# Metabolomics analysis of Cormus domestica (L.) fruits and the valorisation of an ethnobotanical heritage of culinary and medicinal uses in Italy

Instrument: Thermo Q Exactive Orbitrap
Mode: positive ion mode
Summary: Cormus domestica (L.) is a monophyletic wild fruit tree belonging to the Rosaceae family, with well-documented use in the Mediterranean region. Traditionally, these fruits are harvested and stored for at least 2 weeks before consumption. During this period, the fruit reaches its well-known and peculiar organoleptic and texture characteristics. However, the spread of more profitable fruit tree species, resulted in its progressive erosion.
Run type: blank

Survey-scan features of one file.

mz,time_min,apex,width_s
402.7953,13.07,8.1e5,3
160.0453,13.07,5.5e5,2
167.9630,13.08,2.3e6,8
170.9441,13.08,2.2e6,9
116.9479,13.08,1.6e6,11
286.9586,13.08,1.5e6,9
210.9364,13.08,1.5e6,10
256.8943,13.08,1.3e6,8
320.8688,13.08,1.3e6,7
288.9556,13.08,1.2e6,8
167.9826,13.08,1.0e6,14
318.8555,13.08,9.8e5,6
266.8449,13.08,9.1e5,6
315.8859,13.08,7.8e5,3
352.8796,13.08,7.4e5,4
309.8694,13.08,7.4e5,7
133.9906,13.08,6.5e5,4
392.8105,13.09,2.1e6,4
118.9899,13.09,1.8e6,13
305.8736,13.09,1.6e6,5
169.9601,13.09,1.5e6,7
316.8586,13.09,1.4e6,5
112.9749,13.09,1.2e6,7
99.9604,13.09,1.2e6,8
171.9586,13.09,1.0e6,7
430.8262,13.09,8.8e5,5
258.8912,13.09,8.7e5,4
368.8561,13.09,8.6e5,4
130.9830,13.09,8.2e5,4
348.8843,13.09,8.2e5,4
142.9433,13.09,7.7e5,4
343.8945,13.09,7.3e5,2
106.0403,13.09,6.8e5,55
273.9081,13.09,2.3e6,6
98.9611,13.09,2.3e6,11
364.8606,13.09,2.0e6,6
110.9227,13.09,1.9e6,8
109.9585,13.09,1.8e6,6
390.8129,13.09,1.7e6,5
404.7921,13.09,1.6e6,5
318.8707,13.09,1.6e6,8
88.9528,13.09,1.6e6,11
192.9859,13.09,1.3e6,5
307.8722,13.09,1.3e6,6
194.9751,13.09,1.3e6,8
262.8497,13.09,1.2e6,6
318.8798,13.09,1.2e6,6
388.8158,13.09,1.1e6,5
174.1849,13.09,1.1e6,94
180.9999,13.09,9.5e5,12
154.9644,13.09,8.9e5,4
97.9514,13.09,8.8e5,7
324.9040,13.09,7.5e5,6
410.7859,13.09,6.5e5,3
428.8291,13.10,2.0e6,6
424.8341,13.10,1.9e6,6
341.8954,13.10,1.9e6,5
406.7900,13.10,1.9e6,5
192.9755,13.10,1.5e6,5
112.9215,13.10,1.4e6,8
408.7876,13.10,1.3e6,4
330.8375,13.10,1.3e6,5
303.8769,13.10,1.3e6,5
313.9563,13.10,1.1e6,92
147.9516,13.10,1.1e6,10
212.9352,13.10,1.0e6,9
317.9116,13.10,9.7e5,8
187.9748,13.10,9.5e5,6
322.8664,13.10,8.4e5,6
312.9232,13.10,7.8e5,4
194.9847,13.10,7.1e5,3
174.9674,13.10,2.2e6,8
362.8638,13.10,1.8e6,6
366.8587,13.10,1.6e6,6
106.9635,13.10,1.6e6,10
416.3727,13.10,1.6e6,7
186.9576,13.10,8.9e5,3
114.9738,13.10,7.3e5,4
163.0388,13.11,1.6e6,9
161.9856,13.11,1.5e6,11
264.8466,13.11,1.4e6,5
174.9877,13.11,1.3e6,3
181.0491,13.11,1.2e6,12
338.9009,13.11,8.4e5,3
89.9607,13.11,2.2e6,11
149.0182,13.11,1.6e6,3
199.9893,13.11,1.2e6,8
811.6775,13.11,1.1e6,20
314.9201,13.11,9.5e5,4
217.1431,13.11,9.3e5,11
169.9835,13.11,9.0e5,11
335.2550,13.11,7.9e5,6
127.1227,13.11,6.9e5,7
196.0134,13.11,6.5e5,3
386.8423,13.11,6.0e5,3
578.7608,13.11,5.8e5,2
259.0660,13.12,2.1e6,15
188.9909,13.12,2.0e6,7
143.9525,13.12,1.5e6,7
154.9678,13.12,1.1e6,9
138.9514,13.12,9.2e5,8
205.0857,13.12,9.0e5,11
208.0028,13.12,8.9e5,6
108.9591,13.12,6.7e5,3
174.9833,13.12,2.2e6,2
110.9781,13.12,2.1e6,8
785.6619,13.12,1.3e6,9
320.8537,13.12,1.0e6,5
113.0959,13.12,9.6e5,36
249.1842,13.12,9.3e5,10
195.9909,13.12,5.7e5,2
382.8187,13.13,1.0e6,4
91.9562,13.13,8.5e5,11
384.8167,13.13,8.5e5,5
190.0134,13.13,8.4e5,7
188.9782,13.13,8.3e5,5
111.0204,13.13,7.5e5,10
186.9904,13.13,7.2e5,5
164.0011,13.13,2.2e6,12
161.9692,13.13,2.0e6,10
169.9801,13.13,1.2e6,11
336.9304,13.13,1.1e6,11
409.2708,13.13,1.1e6,6
123.9749,13.13,9.9e5,11
90.9484,13.13,9.5e5,8
210.0066,13.14,1.9e6,12
279.0930,13.14,6.7e5,8
172.0364,13.14,6.0e5,3
130.9793,13.14,1.6e6,8
133.9724,13.14,1.3e6,11
141.1384,13.14,1.1e6,113
113.9765,13.14,9.7e5,11
685.4127,13.14,7.9e5,3
126.9718,13.14,7.3e5,6
157.9876,13.14,6.9e5,7
365.2655,13.14,6.9e5,2
149.0183,13.15,1.5e6,7
173.0360,13.15,1.1e6,27
123.0030,13.15,7.7e5,5
193.0080,13.15,1.8e6,8
159.0128,13.15,1.3e6,30
323.9517,13.15,7.3e5,7
203.9929,13.15,7.2e5,9
170.0960,13.15,7.2e5,6
284.8870,13.15,6.6e5,4
194.9796,13.16,1.8e6,10
115.9922,13.16,9.1e5,9
416.8402,13.16,7.4e5,4
236.9065,13.16,7.3e5,5
308.8888,13.16,7.1e5,5
245.1144,13.16,6.3e5,3
429.2395,13.16,1.6e6,12
224.0342,13.16,1.2e6,10
121.0437,13.16,8.5e5,6
753.5267,13.16,8.4e5,6
548.4013,13.16,7.4e5,2
308.9356,13.16,5.8e5,6
280.9263,13.16,5.4e5,3
147.0105,13.16,5.1e5,3
116.1068,13.17,2.1e6,14
304.8931,13.17,2.0e6,6
206.9871,13.17,1.5e6,9
317.1145,13.17,1.3e6,7
102.0993,13.17,2.1e6,130
321.9065,13.17,1.6e6,7
160.9821,13.17,1.4e6,8
230.8893,13.17,1.0e6,6
306.8899,13.17,9.1e5,6
254.8556,13.17,8.9e5,6
801.6350,13.17,7.5e5,6
183.0625,13.17,6.3e5,3
120.1017,13.17,5.9e5,8
135.0230,13.18,2.2e6,8
120.9944,13.18,1.9e6,15
200.9453,13.18,1.0e6,6
97.9685,13.18,9.4e5,7
308.9717,13.18,8.9e5,6
316.9129,13.18,8.1e5,5
372.8279,13.18,8.1e5,4
287.8877,13.18,6.2e5,2
142.9588,13.18,1.1e6,6
332.0032,13.18,7.0e5,8
168.9190,13.19,1.2e6,7
295.8828,13.19,1.1e6,5
312.8752,13.19,9.8e5,8
178.0288,13.19,7.6e5,9
135.9996,13.19,6.7e5,5
196.0134,13.19,5.6e5,3
185.0311,13.19,4.4e5,2
276.9458,13.19,4.2e5,3
182.9949,13.19,1.6e6,8
206.0110,13.19,1.3e6,6
191.9955,13.19,8.5e5,5
141.0907,13.19,7.7e5,4
319.9124,13.19,7.1e5,3
305.2640,13.19,6.6e5,2
199.1689,13.19,5.4e5,4
143.9986,13.20,1.7e6,5
176.0244,13.20,1.0e6,9
72.9369,13.20,6.9e5,10
